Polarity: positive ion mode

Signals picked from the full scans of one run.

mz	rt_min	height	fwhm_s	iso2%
504.832	17.80	7.6e1	3	-
694.564	17.80	6.8e1	3	-
454.798	17.81	1.7e2	3	-
271.887	17.82	1.4e2	3	-
447.797	17.82	1.1e2	3	-
414.789	17.82	1.0e2	3	-
104.012	17.82	1.0e2	2	-
201.985	17.83	8.0e1	3	-
137.973	17.83	6.3e1	4	-
103.961	17.83	1.5e2	3	-
158.009	17.84	1.5e2	12	-
171.996	17.84	1.0e2	3	-
169.984	17.84	9.8e1	14	-
170.970	17.84	9.2e1	2	-
301.899	17.84	8.1e1	4	-
148.940	17.84	6.8e1	2	-
178.998	17.84	4.4e1	7	-
130.013	17.85	9.4e1	9	-
279.865	17.85	9.3e1	3	-
163.998	17.85	6.4e1	7	-
277.869	17.86	1.5e2	4	-
241.891	17.86	1.1e2	8	-
307.874	17.88	4.9e1	6	-
152.963	17.88	4.3e1	9	-
127.973	17.88	4.2e1	6	-
297.883	17.89	1.4e2	4	-
110.524	17.89	9.1e1	13	-
294.870	17.89	1.1e2	4	-
247.950	17.89	7.3e1	7	-
276.904	17.89	6.7e1	6	-
305.891	17.89	6.5e1	4	-
102.017	17.89	5.7e1	26	-
404.799	17.89	5.5e1	7	-
183.994	17.90	9.0e1	13	-
153.004	17.90	5.7e1	15	-
406.797	17.90	5.3e1	3	-
109.025	17.90	4.7e1	12	-
176.978	17.90	4.2e1	12	-
303.889	17.91	1.7e2	11	-
304.894	17.91	1.2e2	11	-
494.808	17.91	7.7e1	11	-
139.001	17.91	7.4e1	10	-
192.987	17.91	5.2e1	6	-
141.000	17.91	4.1e1	14	-
147.975	17.92	1.3e2	13	-
275.894	17.92	1.1e2	10	-
509.716	17.92	5.0e1	5	-
129.963	17.92	4.1e1	12	-
114.971	17.94	1.3e2	20	-
183.991	17.94	8.3e1	7	-
289.879	17.94	7.2e1	3	-
201.004	17.94	6.7e1	9	-
112.965	17.94	5.7e1	5	-
406.790	17.94	5.0e1	4	-
142.967	17.94	1.8e2	20	-
408.789	17.94	1.5e2	14	-
288.895	17.94	8.3e1	12	-
131.975	17.94	4.0e1	16	-
480.719	17.95	9.2e1	12	-
481.721	17.95	5.3e1	10	-
286.894	17.95	4.7e1	9	-
363.794	17.96	1.6e2	14	-
184.991	17.96	8.5e1	9	-
263.874	17.96	6.7e1	15	-
145.940	17.97	6.7e1	4	-
256.891	17.98	8.4e1	4	-
159.974	17.99	1.8e2	21	-
254.868	17.99	6.9e1	4	-
277.866	17.99	5.9e1	3	-
361.798	17.99	5.0e1	12	-
597.644	17.99	3.9e1	10	-
285.894	18.00	9.0e1	6	-
247.946	18.00	7.5e1	11	-
318.799	18.00	7.3e1	12	-
364.794	18.00	3.9e1	9	-
259.895	18.01	1.2e2	11	-
140.963	18.02	4.5e1	10	-
271.893	18.03	3.9e1	3	-
276.900	18.04	6.9e1	14	-
244.874	18.04	5.6e1	7	-
139.970	18.05	1.4e2	12	-
112.963	18.05	5.2e1	9	-
406.790	18.05	3.8e1	3	-
145.936	18.07	4.8e1	14	-
111.975	18.22	8.4e1	10	-
145.940	18.26	4.3e1	6	-
128.955	18.27	9.9e1	22	-
158.006	18.38	4.9e1	4	-
158.009	18.45	5.5e1	19	-
246.871	18.46	6.2e1	4	-
117.939	18.46	4.3e1	15	-
145.933	18.46	4.2e1	4	-
182.979	18.47	5.7e1	8	-
145.936	18.49	4.2e1	3	-
145.933	18.60	4.9e1	8	-
143.967	18.80	5.2e1	4	-
107.955	18.90	5.0e1	39	-
135.950	19.10	8.4e1	52	-
106.996	19.15	3.9e1	48	-
